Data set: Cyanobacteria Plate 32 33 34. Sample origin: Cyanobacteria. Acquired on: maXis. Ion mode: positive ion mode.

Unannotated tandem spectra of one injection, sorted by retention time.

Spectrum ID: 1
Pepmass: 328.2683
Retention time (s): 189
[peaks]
mz[105.070]=100 mz[165.136]=39
mz[199.122]=91 mz[200.132]=42
mz[249.107]=28 mz[259.142]=34
mz[285.276]=29
END

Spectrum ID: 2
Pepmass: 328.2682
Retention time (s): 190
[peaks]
mz[103.052]=43 mz[105.070]=73
mz[116.072]=50 mz[165.135]=34
mz[173.107]=47 mz[199.123]=100
mz[254.162]=27 mz[259.143]=88
mz[269.204]=48
END

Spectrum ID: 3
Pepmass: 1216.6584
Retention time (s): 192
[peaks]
mz[188.103]=16 mz[197.092]=11
mz[215.102]=11 mz[261.160]=10
mz[262.163]=7 mz[312.193]=18
mz[362.171]=27 mz[374.245]=15
mz[375.246]=15 mz[381.212]=13
mz[399.224]=13 mz[428.180]=8
mz[447.257]=7 mz[464.251]=23
mz[465.256]=8 mz[475.251]=19
mz[476.259]=8 mz[482.259]=27
mz[493.316]=7 mz[521.307]=15
mz[541.260]=8 mz[588.341]=21
mz[590.341]=6 mz[611.314]=10
mz[629.327]=15 mz[671.378]=8
mz[696.351]=12 mz[697.359]=8
mz[707.407]=10 mz[735.406]=22
mz[736.409]=13 mz[742.412]=7
mz[844.428]=7 mz[1198.643]=10
mz[1199.640]=6 mz[1216.658]=100
END

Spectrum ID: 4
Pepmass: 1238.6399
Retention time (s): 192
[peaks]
mz[627.776]=4 mz[628.311]=7
mz[628.810]=5 mz[1238.646]=100
END

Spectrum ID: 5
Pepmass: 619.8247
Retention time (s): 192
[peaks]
mz[120.080]=73 mz[153.067]=18
mz[195.076]=16 mz[197.087]=14
mz[199.146]=15 mz[215.102]=53
mz[227.174]=19 mz[233.164]=38
mz[261.158]=20 mz[291.940]=17
mz[312.187]=33 mz[329.965]=22
mz[362.169]=25 mz[391.238]=14
mz[394.977]=15 mz[415.974]=24
mz[437.392]=18 mz[455.986]=29
mz[475.992]=25 mz[477.250]=17
mz[477.987]=52 mz[523.808]=18
mz[524.305]=19 mz[540.006]=58
mz[552.282]=16 mz[558.013]=46
mz[559.022]=16 mz[563.273]=19
mz[599.820]=23 mz[600.327]=18
mz[608.828]=24 mz[609.338]=15
mz[611.316]=25 mz[611.798]=16
mz[616.815]=24 mz[619.825]=100
END

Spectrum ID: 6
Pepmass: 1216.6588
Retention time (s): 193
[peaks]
mz[188.102]=9 mz[197.093]=8
mz[215.103]=8 mz[312.193]=21
mz[362.170]=16 mz[363.170]=7
mz[374.242]=10 mz[381.209]=7
mz[399.220]=12 mz[445.206]=8
mz[448.261]=6 mz[464.249]=18
mz[465.253]=10 mz[475.250]=22
mz[482.260]=20 mz[493.318]=7
mz[521.314]=16 mz[541.261]=6
mz[546.287]=6 mz[558.290]=6
mz[588.335]=19 mz[589.339]=6
mz[611.317]=6 mz[629.323]=10
mz[671.372]=6 mz[696.358]=10
mz[708.406]=6 mz[717.391]=7
mz[735.405]=25 mz[736.406]=14
mz[818.438]=6 mz[843.423]=9
mz[1069.588]=6 mz[1198.652]=13
mz[1199.652]=7 mz[1216.657]=100
END

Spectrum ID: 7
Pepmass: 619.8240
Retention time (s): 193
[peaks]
mz[120.081]=28 mz[171.075]=19
mz[187.107]=10 mz[197.091]=9
mz[215.102]=19 mz[233.166]=13
mz[261.160]=7 mz[277.159]=7
mz[281.121]=9 mz[312.188]=9
mz[351.951]=10 mz[353.960]=7
mz[359.681]=8 mz[362.171]=15
mz[393.971]=13 mz[413.977]=8
mz[415.970]=9 mz[455.991]=10
mz[465.251]=8 mz[475.260]=9
mz[475.751]=10 mz[475.990]=12
mz[476.250]=7 mz[477.991]=16
mz[523.791]=9 mz[540.001]=32
mz[546.288]=8 mz[558.019]=8
mz[563.806]=8 mz[599.839]=10
mz[600.828]=8 mz[605.823]=15
mz[609.334]=15 mz[610.825]=11
mz[617.805]=7 mz[619.825]=100
END

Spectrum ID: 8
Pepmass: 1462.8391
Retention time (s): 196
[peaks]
mz[385.244]=9 mz[386.249]=4
mz[486.292]=7 mz[487.304]=6
mz[488.265]=4 mz[597.365]=7
mz[612.385]=5 mz[615.369]=19
mz[616.373]=3 mz[627.806]=5
mz[731.422]=4 mz[732.439]=4
mz[741.456]=4 mz[750.894]=4
mz[757.478]=3 mz[815.455]=5
mz[860.504]=6 mz[944.590]=4
mz[962.563]=4 mz[975.560]=11
mz[976.579]=4 mz[1099.639]=4
mz[1117.641]=5 mz[1117.702]=5
mz[1200.684]=3 mz[1244.756]=8
mz[1245.749]=8 mz[1353.807]=3
mz[1390.771]=5 mz[1426.781]=8
mz[1428.845]=4 mz[1444.816]=14
mz[1445.824]=24 mz[1446.829]=7
mz[1448.810]=4 mz[1462.841]=100
END

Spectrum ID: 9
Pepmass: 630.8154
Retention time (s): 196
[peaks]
mz[120.082]=11 mz[187.104]=7
mz[261.219]=7 mz[277.210]=5
mz[373.180]=4 mz[373.232]=5
mz[465.235]=4 mz[470.231]=5
mz[472.725]=7 mz[543.272]=4
mz[549.765]=4 mz[563.257]=4
mz[575.287]=6 mz[577.280]=5
mz[583.298]=4 mz[599.241]=6
mz[605.308]=4 mz[609.786]=6
mz[610.284]=6 mz[610.815]=4
mz[612.790]=9 mz[614.800]=7
mz[618.802]=28 mz[619.180]=4
mz[619.304]=18 mz[619.820]=39
mz[620.321]=27 mz[620.815]=7
mz[622.297]=9 mz[622.825]=7
mz[627.809]=100 mz[628.310]=96
mz[628.406]=8 mz[628.806]=35
mz[629.306]=18 mz[630.813]=36
END

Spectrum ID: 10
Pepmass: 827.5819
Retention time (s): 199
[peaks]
mz[303.265]=4 mz[349.163]=4
mz[767.573]=12 mz[768.578]=7
mz[825.565]=5 mz[827.585]=100
END

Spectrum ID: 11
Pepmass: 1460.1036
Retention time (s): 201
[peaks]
mz[702.558]=2 mz[719.571]=4
mz[720.570]=3 mz[741.548]=100
mz[742.552]=44 mz[743.551]=11
mz[783.558]=2
END

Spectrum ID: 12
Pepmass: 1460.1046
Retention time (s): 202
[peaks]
mz[719.564]=3 mz[720.570]=2
mz[741.549]=100 mz[742.552]=44
mz[743.555]=11 mz[744.556]=3
mz[1460.110]=3
END

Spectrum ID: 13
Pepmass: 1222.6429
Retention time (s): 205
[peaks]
mz[312.193]=7 mz[482.256]=8
mz[620.321]=6 mz[741.539]=4
mz[827.580]=5 mz[1217.661]=5
mz[1222.642]=100
END

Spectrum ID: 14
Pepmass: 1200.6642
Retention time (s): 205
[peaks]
mz[197.093]=12 mz[199.109]=9
mz[199.144]=9 mz[215.101]=27
mz[238.112]=11 mz[261.159]=17
mz[296.196]=30 mz[319.175]=10
mz[362.171]=26 mz[363.173]=11
mz[365.218]=16 mz[366.220]=11
mz[375.248]=10 mz[383.230]=14
mz[431.233]=11 mz[448.257]=38
mz[449.256]=10 mz[466.268]=31
mz[475.253]=25 mz[498.277]=15
mz[521.310]=13 mz[558.290]=9
mz[559.296]=9 mz[588.332]=22
mz[589.339]=14 mz[595.324]=13
mz[654.339]=12 mz[671.378]=12
mz[681.354]=12 mz[735.406]=29
mz[736.411]=17 mz[818.431]=14
mz[1053.598]=10 mz[1182.646]=12
mz[1183.644]=13 mz[1200.664]=100
END

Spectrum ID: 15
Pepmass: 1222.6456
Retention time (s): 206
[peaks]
mz[261.161]=4 mz[619.807]=7
mz[620.310]=5 mz[621.304]=5
mz[697.348]=3 mz[736.412]=3
mz[1217.655]=5 mz[1218.662]=4
mz[1222.645]=100
END

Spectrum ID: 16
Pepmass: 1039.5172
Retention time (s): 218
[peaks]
mz[109.028]=2 mz[109.102]=2
mz[111.044]=2 mz[127.041]=3
mz[136.987]=2 mz[151.008]=3
mz[191.001]=7 mz[209.011]=2
mz[211.206]=21 mz[212.208]=5
mz[229.219]=3 mz[285.242]=8
mz[286.250]=2 mz[511.257]=100
mz[512.259]=29 mz[513.254]=10
END

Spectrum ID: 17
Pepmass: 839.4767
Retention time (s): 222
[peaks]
mz[230.994]=5 mz[249.004]=5
mz[285.242]=3 mz[304.255]=3
mz[311.218]=9 mz[312.222]=3
mz[325.235]=79 mz[326.238]=12
mz[327.238]=3 mz[341.051]=4
mz[533.233]=2 mz[551.248]=100
mz[552.252]=20 mz[553.247]=8
mz[837.461]=4
END

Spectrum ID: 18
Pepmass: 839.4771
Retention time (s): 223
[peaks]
mz[230.994]=4 mz[249.003]=8
mz[285.240]=3 mz[303.265]=2
mz[311.217]=5 mz[312.219]=3
mz[325.233]=61 mz[326.238]=13
mz[327.240]=3 mz[341.051]=4
mz[367.241]=3 mz[417.256]=3
mz[453.280]=3 mz[511.240]=3
mz[529.270]=2 mz[533.238]=3
mz[551.249]=100 mz[552.253]=30
mz[553.248]=9 mz[554.257]=3
mz[837.458]=4 mz[839.469]=4
END

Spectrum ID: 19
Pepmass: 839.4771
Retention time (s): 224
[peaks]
mz[212.205]=8 mz[212.982]=5
mz[230.993]=13 mz[249.005]=18
mz[269.178]=8 mz[285.234]=5
mz[303.253]=6 mz[311.219]=21
mz[323.036]=7 mz[325.234]=100
mz[326.238]=25 mz[341.048]=7
mz[551.248]=94 mz[552.251]=36
mz[553.248]=7 mz[837.457]=35
END

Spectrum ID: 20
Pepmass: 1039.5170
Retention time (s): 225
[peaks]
mz[109.031]=3 mz[111.043]=5
mz[127.040]=3 mz[191.002]=8
mz[209.013]=3 mz[211.205]=21
mz[212.210]=4 mz[265.035]=2
mz[285.241]=15 mz[327.253]=2
mz[509.272]=3 mz[510.275]=3
mz[511.258]=100 mz[512.259]=30
mz[513.259]=9 mz[514.261]=2
END

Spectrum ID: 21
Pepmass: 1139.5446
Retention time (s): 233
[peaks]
mz[127.037]=4 mz[148.121]=2
mz[209.014]=7 mz[261.219]=9
mz[265.042]=3 mz[317.254]=3
mz[335.260]=9 mz[336.257]=3
mz[561.271]=100 mz[561.359]=4
mz[562.274]=18 mz[563.274]=12
mz[564.271]=3 mz[1139.543]=3
END

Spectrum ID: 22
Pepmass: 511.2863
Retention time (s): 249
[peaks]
mz[98.984]=5 mz[107.085]=8
mz[155.009]=6 mz[159.118]=6
mz[172.098]=7 mz[335.259]=10
mz[336.261]=9 mz[511.286]=100
END

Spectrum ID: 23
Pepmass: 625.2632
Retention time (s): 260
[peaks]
mz[204.976]=3 mz[212.915]=4
mz[220.071]=3 mz[238.093]=4
mz[246.918]=4 mz[269.939]=3
mz[270.987]=3 mz[274.934]=3
mz[287.950]=4 mz[288.931]=4
mz[289.930]=5 mz[311.939]=3
mz[345.018]=3 mz[351.955]=5
mz[352.950]=4 mz[371.965]=3
mz[391.972]=5 mz[393.974]=7
mz[394.969]=6 mz[415.975]=3
mz[455.987]=6 mz[475.993]=6
mz[476.991]=3 mz[477.990]=6
mz[478.988]=3 mz[540.005]=17
mz[541.002]=7 mz[558.012]=11
mz[622.028]=100 mz[623.034]=33
mz[623.244]=3 mz[625.262]=34
END

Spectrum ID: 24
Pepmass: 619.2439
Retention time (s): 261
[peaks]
mz[185.948]=19 mz[228.907]=21
mz[245.939]=27 mz[247.930]=22
mz[254.927]=16 mz[268.974]=14
mz[269.937]=23 mz[282.981]=19
mz[287.948]=14 mz[289.940]=25
mz[290.931]=32 mz[292.915]=13
mz[300.993]=26 mz[310.999]=13
mz[311.937]=22 mz[329.962]=30
mz[331.954]=24 mz[333.947]=21
mz[351.967]=38 mz[352.946]=32
mz[353.958]=21 mz[355.226]=14
mz[371.963]=24 mz[393.968]=72
mz[396.944]=13 mz[413.979]=29
mz[415.969]=14 mz[416.952]=16
mz[455.987]=64 mz[457.982]=15
mz[475.995]=48 mz[477.988]=53
mz[540.003]=95 mz[558.017]=43
mz[600.342]=19 mz[619.247]=100
END

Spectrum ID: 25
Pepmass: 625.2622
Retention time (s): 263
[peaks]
mz[183.949]=3 mz[186.962]=5
mz[204.976]=3 mz[227.925]=4
mz[228.978]=5 mz[247.934]=5
mz[270.984]=12 mz[287.946]=5
mz[291.939]=3 mz[292.924]=4
mz[311.956]=3 mz[329.957]=7
mz[331.955]=13 mz[345.028]=5
mz[351.957]=6 mz[353.957]=6
mz[393.971]=8 mz[455.988]=7
mz[475.991]=8 mz[476.995]=4
mz[477.995]=8 mz[478.996]=5
mz[540.003]=14 mz[541.023]=5
mz[558.005]=10 mz[622.027]=100
mz[623.030]=44 mz[625.259]=40
END

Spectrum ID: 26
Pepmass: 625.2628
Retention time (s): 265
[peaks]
mz[125.992]=3 mz[248.914]=4
mz[269.941]=4 mz[270.988]=7
mz[274.929]=4 mz[289.945]=7
mz[290.930]=6 mz[291.940]=3
mz[331.955]=5 mz[333.944]=6
mz[345.027]=8 mz[352.954]=3
mz[354.935]=5 mz[393.967]=12
mz[395.961]=4 mz[411.983]=4
mz[413.969]=4 mz[414.967]=3
mz[415.972]=4 mz[455.987]=6
mz[475.992]=7 mz[476.991]=3
mz[477.991]=8 mz[494.000]=3
mz[540.006]=11 mz[540.099]=3
mz[541.013]=11 mz[558.012]=5
mz[559.009]=4 mz[622.029]=100
mz[623.032]=35 mz[623.246]=6
mz[625.261]=47
END

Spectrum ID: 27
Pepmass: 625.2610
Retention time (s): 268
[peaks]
mz[125.991]=3 mz[270.983]=4
mz[287.944]=3 mz[289.941]=7
mz[290.924]=5 mz[291.940]=4
mz[292.922]=5 mz[331.954]=5
mz[353.952]=5 mz[371.970]=4
mz[393.967]=10 mz[394.974]=3
mz[395.962]=5 mz[413.974]=5
mz[414.962]=4 mz[415.971]=9
mz[457.984]=3 mz[475.994]=3
mz[477.991]=8 mz[487.290]=4
mz[540.008]=11 mz[541.013]=4
mz[558.016]=4 mz[559.010]=8
mz[622.030]=100 mz[623.029]=45
mz[625.262]=45
END

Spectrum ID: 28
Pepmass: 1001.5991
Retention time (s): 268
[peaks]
mz[487.287]=100 mz[488.290]=33
mz[489.292]=8 mz[537.302]=61
mz[538.304]=24 mz[539.302]=4
END

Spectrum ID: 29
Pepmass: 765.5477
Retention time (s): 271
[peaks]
mz[218.117]=3 mz[246.114]=4
mz[324.189]=2 mz[358.226]=2
mz[487.288]=6 mz[518.324]=3
mz[763.538]=2 mz[765.547]=100
END

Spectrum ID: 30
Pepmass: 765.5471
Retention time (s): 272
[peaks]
mz[218.119]=2 mz[246.111]=2
mz[487.283]=2 mz[765.545]=100
END

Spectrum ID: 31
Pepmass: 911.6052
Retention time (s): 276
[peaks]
mz[300.208]=2 mz[601.264]=4
mz[602.271]=2 mz[851.582]=6
mz[852.585]=4 mz[853.575]=6
mz[911.604]=100
END

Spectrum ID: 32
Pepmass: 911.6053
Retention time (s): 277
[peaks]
mz[601.260]=6 mz[625.280]=2
mz[791.557]=3 mz[851.591]=4
mz[852.586]=8 mz[853.610]=3
mz[854.595]=2 mz[891.634]=2
mz[909.535]=2 mz[911.605]=100
END

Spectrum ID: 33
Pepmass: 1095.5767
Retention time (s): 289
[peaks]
mz[127.038]=3 mz[172.990]=3
mz[191.001]=8 mz[221.227]=3
mz[239.238]=20 mz[240.242]=6
mz[241.243]=3 mz[257.255]=4
mz[313.271]=13 mz[314.280]=8
mz[355.283]=3 mz[538.306]=4
mz[539.288]=100 mz[540.289]=32
mz[541.289]=14 mz[542.289]=3
mz[677.379]=3
END

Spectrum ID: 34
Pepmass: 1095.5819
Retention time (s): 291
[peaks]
mz[111.042]=4 mz[139.146]=4
mz[151.151]=3 mz[191.001]=4
mz[209.015]=4 mz[221.226]=4
mz[239.235]=19 mz[240.244]=6
mz[257.250]=4 mz[313.272]=10
mz[314.274]=5 mz[537.300]=8
mz[539.285]=100 mz[539.377]=5
mz[540.289]=27 mz[540.407]=3
mz[541.286]=12 mz[542.285]=4
mz[601.253]=3
END

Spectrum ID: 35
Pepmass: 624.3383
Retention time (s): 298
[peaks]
mz[105.983]=3 mz[269.934]=4
mz[287.947]=2 mz[309.947]=2
mz[311.949]=3 mz[325.233]=2
mz[329.952]=3 mz[331.948]=3
mz[333.955]=4 mz[349.966]=4
mz[351.958]=5 mz[353.954]=4
mz[381.305]=5 mz[393.971]=5
mz[395.971]=2 mz[413.977]=7
mz[415.972]=3 mz[416.950]=3
mz[455.992]=4 mz[457.974]=2
mz[475.995]=5 mz[477.989]=8
mz[478.977]=3 mz[520.007]=2
mz[540.007]=18 mz[541.011]=2
mz[558.016]=2 mz[621.419]=5
mz[622.029]=100
END

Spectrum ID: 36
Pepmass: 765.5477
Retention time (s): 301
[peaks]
mz[324.190]=3 mz[413.252]=7
mz[414.244]=4 mz[765.547]=100
END

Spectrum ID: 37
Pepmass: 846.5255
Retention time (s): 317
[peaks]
mz[842.570]=10 mz[843.574]=3
mz[844.561]=4 mz[846.524]=100
END

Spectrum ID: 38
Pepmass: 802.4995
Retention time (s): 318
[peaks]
mz[798.546]=6 mz[799.554]=4
mz[800.544]=2 mz[802.499]=100
END

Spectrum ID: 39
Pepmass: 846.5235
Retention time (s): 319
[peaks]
mz[842.575]=9 mz[843.579]=5
mz[846.525]=100
END

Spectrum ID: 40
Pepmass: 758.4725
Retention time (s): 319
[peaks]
mz[121.066]=1 mz[135.080]=2
mz[157.119]=3 mz[278.214]=2
mz[294.206]=1 mz[301.150]=1
mz[391.192]=3 mz[621.266]=1
mz[754.515]=7 mz[755.362]=1
mz[755.521]=3 mz[756.511]=1
mz[756.920]=2 mz[758.472]=100
END
